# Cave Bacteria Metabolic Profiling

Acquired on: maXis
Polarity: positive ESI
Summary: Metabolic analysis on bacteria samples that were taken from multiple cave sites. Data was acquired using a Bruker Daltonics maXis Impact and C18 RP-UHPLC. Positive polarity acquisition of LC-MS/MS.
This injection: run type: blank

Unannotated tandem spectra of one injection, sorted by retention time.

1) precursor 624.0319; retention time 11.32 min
477.988;506,
540.005;1296,
558.015;404,
622.029;9999

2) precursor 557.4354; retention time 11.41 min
143.102;1120,
153.988;981,
163.900;928,
167.115;1086,
181.099;1016,
217.972;1051,
219.112;981,
247.092;928,
256.265;945,
279.203;981,
288.843;1103,
298.857;981,
308.920;1366,
332.785;893,
395.163;1016,
443.717;911,
452.998;945,
557.434;9999

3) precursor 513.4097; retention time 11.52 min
130.030;945,
162.909;998,
175.152;998,
184.975;1034,
224.175;1158,
265.252;980,
272.304;1426,
283.263;962,
299.125;1016,
313.179;962,
322.992;962,
338.872;945,
389.956;1355,
397.192;1158,
401.206;1301,
463.169;1016,
473.255;998,
513.404;9999

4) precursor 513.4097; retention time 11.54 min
132.987;1321,
171.004;1273,
180.095;1179,
193.923;1203,
217.051;1415,
252.916;1203,
257.267;1226,
260.993;1155,
267.114;1132,
294.049;1132,
300.817;1321,
316.965;1155,
324.802;1415,
328.228;1203,
343.152;1745,
385.830;1203,
460.205;1203,
513.407;9999

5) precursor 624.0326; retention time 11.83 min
393.969;316,
455.986;304,
477.988;490,
540.004;1232,
558.014;410,
622.029;9999

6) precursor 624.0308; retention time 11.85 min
393.970;337,
477.988;455,
540.004;1139,
558.014;410,
622.029;9999

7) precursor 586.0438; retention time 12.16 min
129.100;1675,
188.921;1153,
204.894;1343,
290.919;1516,
307.022;1027,
329.244;1042,
332.212;1485,
340.109;1200,
347.172;1311,
349.982;1106,
413.978;1500,
455.989;2353,
460.073;1074,
475.991;1216,
558.016;9999,
558.067;1470,
559.013;1864,
586.043;4819

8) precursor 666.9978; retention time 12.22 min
209.127;674,
313.209;684,
329.915;586,
335.207;596,
410.268;674,
428.997;616,
458.947;577,
477.992;635,
502.055;713,
540.010;1183,
571.826;665,
602.020;987,
621.159;616,
622.023;9999,
622.120;762,
623.034;1027,
624.029;723,
648.986;577

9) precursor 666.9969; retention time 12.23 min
209.090;630,
226.113;669,
240.139;601,
290.917;601,
310.101;708,
334.956;630,
423.363;688,
477.332;650,
477.986;688,
479.933;601,
536.880;640,
540.004;2367,
547.479;611,
556.806;688,
603.005;601,
622.025;9999,
623.025;1697,
653.280;688

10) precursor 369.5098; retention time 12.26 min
99.993;4267,
170.969;4065,
229.922;9999,
247.930;8251,
271.937;5161,
297.991;4065,
308.991;4958,
311.947;4023,
313.940;5122,
328.005;5000,
332.944;4023,
341.243;4836,
355.954;5244,
359.243;6625,
360.242;6098

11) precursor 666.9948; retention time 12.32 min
104.056;805,
159.096;805,
170.856;870,
183.162;1208,
249.080;844,
262.926;896,
394.909;935,
414.959;909,
533.248;857,
538.028;896,
540.000;1182,
545.866;857,
592.081;909,
602.021;1780,
622.025;9999,
623.028;2441,
639.790;831,
639.981;883

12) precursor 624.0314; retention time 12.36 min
393.969;308,
475.991;305,
477.987;505,
540.004;1218,
558.014;417,
622.029;9999

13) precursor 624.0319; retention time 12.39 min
393.969;310,
477.987;489,
540.004;1219,
558.013;358,
622.029;9999

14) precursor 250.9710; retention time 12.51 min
93.072;1507,
113.963;1942,
115.958;9999,
116.960;2333,
128.985;1014,
133.969;1246,
134.972;986,
135.088;1014,
148.939;855,
152.943;1550,
164.002;986,
165.994;942,
176.081;898,
206.102;884,
214.016;913,
224.067;1072,
226.909;956,
243.127;942

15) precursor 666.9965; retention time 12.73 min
189.139;399,
192.972;366,
218.943;512,
304.130;361,
331.941;480,
475.985;641,
477.984;464,
492.238;366,
540.002;1116,
540.993;464,
582.020;464,
602.019;1008,
622.026;9999,
622.119;426,
623.027;1224,
624.018;868,
649.021;410,
658.497;388

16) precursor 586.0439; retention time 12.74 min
113.135;815,
206.962;879,
227.109;790,
266.126;1006,
277.183;1134,
288.951;853,
304.890;841,
335.200;841,
371.139;1070,
391.972;1057,
393.973;1134,
447.866;853,
455.989;2446,
475.991;1376,
493.995;1095,
558.013;9999,
559.007;2624,
586.042;3476

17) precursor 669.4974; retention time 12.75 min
102.056;612,
351.091;676,
353.950;658,
393.972;622,
430.121;604,
445.048;594,
455.982;702,
477.892;810,
478.000;730,
518.006;594,
519.996;919,
540.004;2756,
582.023;658,
602.022;1514,
615.583;594,
622.026;9999,
623.033;1171,
624.029;928

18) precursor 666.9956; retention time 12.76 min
281.008;392,
331.951;346,
337.168;361,
413.974;433,
414.950;346,
420.798;351,
477.982;604,
478.971;335,
493.929;320,
504.927;397,
519.999;335,
540.003;1357,
557.810;341,
602.018;1037,
620.663;413,
622.024;9999,
623.027;1213,
639.001;341

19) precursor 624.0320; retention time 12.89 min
477.988;464,
540.004;1165,
558.014;376,
622.029;9999

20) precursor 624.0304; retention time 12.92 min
393.968;330,
477.987;437,
540.004;1252,
558.014;382,
622.029;9999

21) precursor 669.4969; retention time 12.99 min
116.992;540,
313.108;709,
331.218;562,
341.996;460,
393.690;570,
393.804;467,
475.983;453,
477.990;621,
478.981;489,
533.128;687,
540.000;1191,
548.740;504,
583.008;548,
602.018;752,
602.906;467,
622.025;9999,
623.029;832,
624.017;1271

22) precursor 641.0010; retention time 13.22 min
269.996;1190,
298.136;1290,
312.925;1190,
313.200;1925,
318.967;1250,
327.846;1290,
359.013;1210,
388.912;1310,
492.208;1389,
495.016;1349,
518.007;1647,
519.992;2063,
538.008;1726,
599.961;1488,
602.023;9999,
602.078;1230,
603.028;2024,
641.009;2401

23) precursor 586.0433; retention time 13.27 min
164.958;1115,
227.994;1115,
235.078;1097,
256.895;1357,
265.990;1097,
268.923;1152,
268.991;1134,
273.128;1412,
349.974;1245,
351.008;1097,
389.952;1115,
449.003;1283,
455.993;2824,
475.988;2527,
521.539;1171,
558.013;9999,
559.018;2007,
586.047;3662

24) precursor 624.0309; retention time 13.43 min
393.969;317,
475.992;325,
477.987;443,
540.004;1239,
558.013;380,
622.029;9999

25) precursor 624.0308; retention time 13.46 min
393.969;315,
477.987;441,
540.004;1213,
558.013;404,
622.029;9999

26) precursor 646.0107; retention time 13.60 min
129.102;1081,
138.071;1048,
148.062;919,
149.096;1048,
164.078;1048,
176.113;1000,
191.074;1064,
244.123;903,
303.029;968,
321.247;1371,
337.125;1032,
347.192;1016,
435.108;936,
447.203;984,
452.122;1064,
576.776;984,
632.711;919,
644.008;9999

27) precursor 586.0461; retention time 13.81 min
115.089;1127,
164.119;1142,
164.976;1000,
176.982;1079,
210.120;1285,
298.987;1031,
305.060;1063,
312.015;1095,
362.914;1031,
380.193;1142,
393.969;1174,
433.712;1127,
455.983;2412,
475.990;2571,
558.013;9999,
559.022;1444,
560.001;1047,
586.042;3840

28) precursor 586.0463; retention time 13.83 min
187.026;945,
198.859;1023,
212.915;1039,
237.050;1023,
327.958;992,
344.685;1229,
391.981;1118,
413.970;2346,
434.254;1291,
467.035;1039,
475.993;2095,
494.017;1323,
523.366;1023,
537.995;1354,
558.013;9999,
559.014;2095,
579.275;1023,
586.052;3022

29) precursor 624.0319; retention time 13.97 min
477.988;457,
540.005;1080,
558.014;422,
622.029;9999

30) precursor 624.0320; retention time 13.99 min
475.991;321,
477.988;387,
540.004;1101,
558.014;318,
622.029;9999

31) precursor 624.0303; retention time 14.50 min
477.987;453,
540.004;1112,
558.015;352,
622.029;9999

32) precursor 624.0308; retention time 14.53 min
477.988;435,
540.004;1155,
558.014;355,
622.029;9999

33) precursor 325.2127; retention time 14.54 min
93.074;1628,
99.043;1628,
131.109;1715,
132.078;1656,
135.082;1948,
139.077;1802,
140.115;1889,
143.081;2005,
145.102;1802,
156.139;1774,
183.114;1802,
193.035;1889,
207.134;1656,
215.140;1656,
247.204;1919,
285.277;1889,
303.313;1919,
325.211;9999

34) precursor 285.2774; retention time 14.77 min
93.072;5629,
95.085;6436,
107.084;9654,
121.099;8243,
135.079;4874,
135.116;5280,
143.083;5431,
145.102;8343,
147.119;5327,
157.099;4926,
163.146;5228,
173.133;4874,
182.106;5025,
197.134;5025,
215.144;6483,
231.171;5780,
243.167;5478,
283.205;9999

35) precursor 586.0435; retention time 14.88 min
95.050;597,
145.106;568,
208.168;646,
228.880;578,
258.085;616,
287.241;828,
301.139;992,
333.267;588,
349.980;616,
393.960;597,
413.980;684,
475.990;2495,
476.989;761,
558.013;9999,
559.013;1416,
562.251;607,
569.485;588,
586.044;2851

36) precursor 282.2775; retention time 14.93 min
95.087;5707,
107.084;9999,
121.100;5375,
129.076;5942,
134.096;8539,
137.130;6508,
143.085;9340,
145.103;5048,
147.115;5375,
149.022;6791,
159.083;6181,
169.104;6318,
173.100;4904,
197.132;8583,
199.105;4904,
211.142;8158,
212.118;5092,
225.160;6181

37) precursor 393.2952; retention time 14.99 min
109.098;806,
137.128;731,
141.024;623,
149.023;9999,
150.025;1471,
151.026;655,
167.033;677,
201.040;655,
203.017;720,
229.124;698,
229.154;666,
233.125;687,
250.000;762,
261.082;655,
279.159;687,
332.248;633,
339.164;623,
393.298;2115

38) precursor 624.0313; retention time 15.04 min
475.992;300,
477.987;394,
540.004;1266,
558.015;387,
622.029;9999

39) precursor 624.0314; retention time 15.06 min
477.988;475,
540.004;1080,
558.014;370,
622.029;9999

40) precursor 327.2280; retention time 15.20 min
103.073;880,
140.994;978,
149.129;1592,
165.111;880,
170.997;893,
175.152;893,
185.091;810,
195.168;838,
199.027;978,
202.871;1033,
215.181;908,
220.873;782,
227.179;908,
230.885;796,
244.879;964,
282.221;1187,
285.129;908,
327.226;9999

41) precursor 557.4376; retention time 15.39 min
107.058;933,
107.965;1389,
118.053;1572,
169.982;1023,
184.893;914,
195.093;896,
207.103;987,
242.851;1078,
265.184;1152,
268.825;1097,
279.130;1023,
332.267;1188,
375.838;1078,
390.864;1023,
395.226;1005,
476.009;914,
554.792;1170,
557.436;9999

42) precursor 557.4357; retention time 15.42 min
135.923;1024,
158.117;1007,
164.928;887,
176.974;1177,
194.882;922,
197.125;853,
214.986;922,
219.115;887,
242.929;973,
252.995;1075,
274.338;1092,
284.812;990,
291.233;956,
391.009;956,
429.257;922,
431.216;922,
443.156;922,
557.438;9999

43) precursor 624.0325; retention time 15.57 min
475.991;301,
477.989;479,
540.005;1181,
558.015;363,
622.029;9999

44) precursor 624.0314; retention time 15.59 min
393.970;330,
477.988;554,
540.004;1352,
558.015;395,
622.029;9999

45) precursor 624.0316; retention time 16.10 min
477.988;410,
540.005;1188,
558.015;358,
622.029;9999

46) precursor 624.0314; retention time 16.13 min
393.969;327,
477.987;501,
540.004;1232,
558.015;437,
622.029;9999

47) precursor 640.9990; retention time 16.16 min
119.050;1379,
244.092;1440,
288.978;1542,
301.347;1359,
313.288;1765,
412.049;1622,
430.229;1440,
442.256;1400,
444.990;1460,
461.715;1664,
483.117;1460,
518.004;2697,
543.093;1379,
563.011;1622,
569.031;1825,
582.027;1440,
602.015;9999,
603.023;2697

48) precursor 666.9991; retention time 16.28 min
110.075;761,
191.085;740,
215.916;719,
256.806;771,
328.840;782,
359.242;729,
393.966;983,
417.921;803,
455.233;729,
520.001;793,
525.446;856,
545.472;761,
558.008;825,
590.935;740,
602.020;1363,
622.028;9999,
623.028;3308,
624.045;740

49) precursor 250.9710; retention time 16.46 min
97.991;1435,
113.961;1008,
115.959;9999,
128.054;1038,
133.968;3252,
136.006;916,
147.982;931,
150.937;962,
152.940;916,
153.904;1038,
166.027;962,
166.917;1008,
169.950;870,
182.992;916,
193.974;977,
198.926;870,
202.867;901,
243.093;901

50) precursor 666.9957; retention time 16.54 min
243.031;500,
278.150;484,
360.876;500,
364.848;531,
386.161;679,
422.864;507,
447.127;586,
474.843;500,
477.984;1218,
540.004;1671,
549.173;617,
553.289;586,
558.009;655,
604.671;547,
622.026;9999,
623.033;1850,
628.981;492,
639.308;515

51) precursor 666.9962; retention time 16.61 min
180.036;600,
184.010;627,
196.899;600,
284.961;564,
322.837;673,
372.957;591,
393.973;673,
434.735;600,
455.986;727,
477.978;564,
481.899;582,
491.670;709,
500.431;763,
520.003;773,
540.004;1146,
602.016;754,
622.025;9999,
623.023;2218

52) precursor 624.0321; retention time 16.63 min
477.987;495,
540.005;1224,
558.015;398,
622.029;9999

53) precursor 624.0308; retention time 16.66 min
477.988;455,
540.004;1128,
558.014;412,
622.029;9999

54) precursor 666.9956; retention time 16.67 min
173.056;693,
248.136;828,
289.117;839,
348.133;693,
351.020;705,
353.954;895,
355.136;828,
415.967;1197,
457.097;727,
533.142;727,
540.005;1666,
562.793;738,
602.021;1566,
622.027;9999,
622.979;962,
623.023;3166,
624.032;817,
646.975;727

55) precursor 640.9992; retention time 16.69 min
125.085;1503,
166.060;1232,
183.108;1315,
269.927;1440,
274.143;1252,
282.934;1420,
304.952;1420,
331.003;1337,
343.984;1252,
359.242;1232,
374.940;1399,
509.924;1337,
519.983;2108,
578.362;1294,
587.046;1252,
602.021;9999,
605.813;1315,
614.750;1252

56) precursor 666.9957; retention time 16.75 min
125.998;391,
159.091;421,
247.933;602,
268.991;512,
310.928;379,
352.027;433,
392.862;391,
393.969;656,
467.074;512,
476.772;385,
487.878;397,
540.001;1343,
541.014;686,
543.908;409,
602.019;596,
622.025;9999,
623.026;1367,
624.044;452

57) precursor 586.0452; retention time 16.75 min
254.927;1005,
290.924;1406,
329.955;1066,
331.005;1159,
361.068;1051,
386.986;1051,
413.973;1484,
475.990;3215,
481.903;1020,
496.000;1005,
502.135;1020,
520.047;1051,
520.804;1205,
527.758;1020,
549.317;1051,
558.015;9999,
559.016;1345,
586.049;2318

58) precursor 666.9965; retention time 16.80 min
129.098;420,
131.957;435,
185.943;532,
313.199;435,
353.939;435,
395.965;457,
455.976;517,
475.995;689,
477.984;682,
540.001;1273,
540.997;427,
558.018;899,
602.022;644,
603.023;1176,
622.025;9999,
622.123;666,
623.033;1363,
624.045;554

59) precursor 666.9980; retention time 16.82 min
228.910;483,
253.168;390,
298.895;404,
313.942;404,
361.023;410,
425.878;404,
477.987;397,
485.939;397,
539.997;2396,
541.001;490,
558.024;615,
602.020;940,
621.699;450,
622.027;9999,
622.152;688,
623.027;1509,
623.146;437,
624.023;417

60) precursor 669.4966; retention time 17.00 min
250.915;502,
258.970;494,
373.348;648,
389.979;478,
393.832;478,
394.049;502,
399.127;616,
411.972;656,
475.994;713,
477.986;1005,
518.090;486,
519.998;778,
540.017;964,
602.020;1621,
622.025;9999,
623.029;3767,
624.015;1385,
626.428;665
